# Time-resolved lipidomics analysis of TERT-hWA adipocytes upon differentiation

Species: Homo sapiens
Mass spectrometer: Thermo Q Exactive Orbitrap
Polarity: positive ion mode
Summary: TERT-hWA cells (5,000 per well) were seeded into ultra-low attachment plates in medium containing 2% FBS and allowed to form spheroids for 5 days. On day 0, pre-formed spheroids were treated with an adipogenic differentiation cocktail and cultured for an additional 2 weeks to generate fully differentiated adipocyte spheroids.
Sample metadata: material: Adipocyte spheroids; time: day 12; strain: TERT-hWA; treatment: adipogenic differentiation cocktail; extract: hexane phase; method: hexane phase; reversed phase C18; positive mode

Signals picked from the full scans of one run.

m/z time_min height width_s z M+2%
385.235 10.01 3.3e4 140 - -
329.230 10.01 2.9e4 59 - -
321.206 10.01 2.8e4 21 - -
489.877 10.01 2.4e4 16 - -
265.143 10.01 2.3e4 32 - -
708.578 10.06 1.0e5 27 1 -
688.522 10.06 3.1e4 46 - -
326.269 10.06 2.8e4 21 - -
713.534 10.10 9.3e4 24 1 -
317.115 10.10 9.1e4 202 - -
495.834 10.10 4.5e4 284 - -
687.519 10.10 4.3e4 27 - -
319.285 10.10 2.9e4 37 - -
808.552 10.15 1.9e5 16 1 21
836.583 10.15 1.2e5 16 1 -
336.129 10.15 6.3e4 281 - -
569.400 10.15 6.0e4 30 - -
261.110 10.15 5.9e4 292 - -
288.181 10.15 4.1e4 273 - -
337.235 10.15 3.1e4 119 - -
531.487 10.19 2.0e5 16 1 -
554.563 10.19 2.0e5 19 1 -
572.849 10.19 3.8e4 24 - -
350.988 10.19 3.6e4 145 - -
303.290 10.19 3.2e4 177 - -
381.342 10.19 2.9e4 119 - -
588.406 10.24 3.2e5 13 1 -
765.478 10.24 4.9e4 11 - -
786.538 10.24 4.5e4 14 - -
791.494 10.24 4.3e4 11 - -
335.221 10.24 3.6e4 180 - -
421.889 10.24 3.2e4 64 - -
553.424 10.28 2.8e5 35 1 -
519.439 10.28 7.0e4 38 - -
257.136 10.28 5.8e4 223 - -
622.505 10.28 5.1e4 16 - -
428.199 10.28 4.9e4 349 - -
315.178 10.28 4.4e4 199 - -
269.075 10.28 4.3e4 389 - -
627.461 10.28 4.1e4 11 - -
740.766 10.28 3.6e4 172 - -
269.136 10.28 3.5e4 180 - -
371.885 10.28 3.1e4 175 - -
393.316 10.33 4.2e5 11 1 -
337.253 10.33 1.0e5 14 - -
635.445 10.33 9.2e4 11 - -
702.537 10.33 5.0e4 56 - -
562.541 10.33 4.6e4 14 - -
499.905 10.33 3.6e4 167 - -
313.162 10.33 3.5e4 156 - -
383.205 10.37 2.5e5 284 - -
576.500 10.37 2.4e5 32 1 -
490.426 10.37 1.6e5 16 1 -
518.458 10.37 9.7e4 14 - -
696.578 10.37 8.8e4 14 - -
736.609 10.37 8.6e4 22 1 -
673.503 10.37 6.2e4 14 - -
514.484 10.37 5.1e4 46 - -
263.082 10.37 4.9e4 78 - -
414.313 10.37 4.8e4 164 - -
542.515 10.37 4.5e4 35 - -
299.147 10.37 4.1e4 265 - -
319.224 10.37 3.6e4 172 - -
380.280 10.37 3.5e4 249 - -
329.158 10.37 3.0e4 16 - -
369.352 10.42 3.9e5 14 1 -
492.442 10.42 3.5e5 14 1 -
497.397 10.42 3.4e5 14 1 -
637.481 10.42 2.0e5 11 - -
632.526 10.42 1.9e5 11 - -
717.452 10.42 1.2e5 11 - -
834.221 10.42 1.1e5 11 - -
520.474 10.42 8.8e4 11 - -
836.220 10.42 7.8e4 11 - -
548.505 10.42 4.8e4 48 - -
724.609 10.42 4.5e4 11 - -
520.439 10.42 3.2e4 38 - -
358.332 10.42 3.0e4 22 - -
567.439 10.46 5.9e4 11 - -
545.458 10.46 5.4e4 57 - -
560.423 10.46 4.9e4 46 - -
429.262 10.46 4.3e4 159 - -
293.173 10.46 4.0e4 290 - -
514.876 10.46 3.9e4 265 - -
577.423 10.51 4.4e5 11 - -
311.257 10.51 3.4e5 14 - -
521.456 10.51 1.2e5 19 - -
285.242 10.51 8.3e4 14 - -
528.499 10.51 6.1e4 46 - -
547.472 10.55 3.0e5 11 - -
585.448 10.55 1.4e5 14 - -
655.453 10.55 1.3e5 11 - -
774.252 10.55 1.3e5 11 - -
748.457 10.55 6.3e4 14 - -
780.634 10.55 5.6e4 11 - -
384.208 10.55 5.4e4 228 - -
268.176 10.55 4.2e4 376 - -
580.494 10.60 2.2e5 22 - -
708.594 10.60 1.4e5 19 - -
572.488 10.60 6.9e4 22 - -
251.000 10.60 5.9e4 205 - -
288.180 10.60 5.3e4 16 - -
443.335 10.60 4.7e4 73 - -
284.993 10.60 4.2e4 52 - -
607.391 10.65 4.0e5 14 1 -
745.491 10.65 2.9e5 16 1 -
821.410 10.65 2.5e5 11 1 -
784.525 10.65 2.2e5 14 1 -
796.563 10.65 2.2e5 16 1 -
889.396 10.65 1.7e5 8 - -
796.527 10.65 1.3e5 16 - -
558.500 10.65 1.1e5 19 - -
462.147 10.65 9.3e4 119 - -
421.889 10.65 6.7e4 62 - -
504.860 10.65 5.9e4 454 - -
670.410 10.65 5.3e4 19 - -
1070.755 10.65 5.3e4 19 - -
271.227 10.65 4.6e4 38 - -
292.863 10.65 3.9e4 19 - -
819.530 10.69 2.8e5 19 1 -
777.569 10.69 2.0e5 16 - -
743.392 10.69 1.8e5 16 - -
963.588 10.69 1.3e5 19 - -
706.495 10.69 1.1e5 16 - -
685.484 10.69 1.0e5 19 - -
957.383 10.69 1.0e5 14 - -
707.492 10.69 1.0e5 19 - -
974.808 10.69 9.8e4 22 - -
835.523 10.69 8.5e4 16 - -
708.613 10.69 8.5e4 16 - -
694.833 10.69 7.9e4 482 - -
368.872 10.69 7.0e4 116 - -
1159.842 10.69 6.9e4 16 - -
283.226 10.69 6.6e4 22 - -
261.243 10.69 5.8e4 207 - -
393.288 10.69 5.7e4 89 - -
777.813 10.69 5.6e4 91 - -
388.254 10.69 5.5e4 240 - -
563.822 10.69 5.3e4 330 - -
281.165 10.69 4.9e4 180 - -
381.341 10.69 4.8e4 51 - -
627.478 10.74 3.9e5 13 1 -
1075.712 10.74 2.0e5 22 1 -
721.507 10.74 1.9e5 19 - -
749.539 10.74 8.4e4 19 - -
877.569 10.74 7.6e4 16 - -
304.300 10.74 5.0e4 132 - -
332.916 10.74 4.2e4 335 - -
400.903 10.74 4.1e4 229 - -
261.131 10.74 3.7e4 22 - -
670.150 10.78 7.3e4 14 - -
668.620 10.78 7.1e4 19 - -
351.330 10.78 5.7e4 75 - -
849.602 10.83 8.3e4 11 - -
820.779 10.83 3.9e4 67 - -
301.162 10.83 3.5e4 59 - -
699.795 10.83 3.1e4 32 - -
608.526 10.87 2.5e5 30 1 -
426.842 10.87 6.2e4 183 - -
538.800 10.87 5.8e4 180 - -
253.216 10.87 3.6e4 226 - -
283.190 10.87 3.5e4 22 - -
324.238 10.87 3.3e4 11 - -
629.456 10.92 4.1e5 14 1 -
613.481 10.92 1.7e5 27 - -
566.479 10.92 7.4e4 16 - -
272.944 10.92 4.1e4 89 - -
674.776 10.92 4.0e4 102 - -
270.978 10.92 3.9e4 54 - -
722.594 10.96 3.8e4 11 - -
255.059 11.01 2.1e5 124 - -
1072.308 11.01 1.1e5 11 1 85
334.332 11.01 6.7e4 180 - -
513.372 11.01 4.7e4 56 - -
442.303 11.01 4.4e4 56 - -
731.468 11.05 3.8e5 11 1 -
550.218 11.05 2.3e5 14 1 31
518.515 11.05 6.5e4 19 - -
615.488 11.05 5.0e4 54 - -
576.557 11.05 4.6e4 14 - -
312.253 11.05 4.3e4 62 - -
288.217 11.05 3.9e4 64 - -
283.175 11.05 3.1e4 22 - -
560.472 11.10 3.6e5 13 1 24
553.370 11.10 1.6e5 13 - -
376.060 11.10 7.0e4 186 - -
359.254 11.10 5.5e4 121 - -
394.302 11.10 4.6e4 67 - -
280.212 11.10 4.5e4 116 - -
288.955 11.10 4.5e4 97 - -
305.252 11.10 3.7e4 22 - -
626.535 11.14 3.4e5 27 1 -
619.434 11.14 2.1e5 29 1 -
560.502 11.14 1.6e5 13 - -
538.521 11.14 1.6e5 13 - -
567.439 11.14 9.3e4 13 - -
590.516 11.14 6.5e4 11 - -
634.541 11.14 4.2e4 11 - -
572.849 11.14 3.8e4 30 - -
258.207 11.14 3.6e4 40 - -
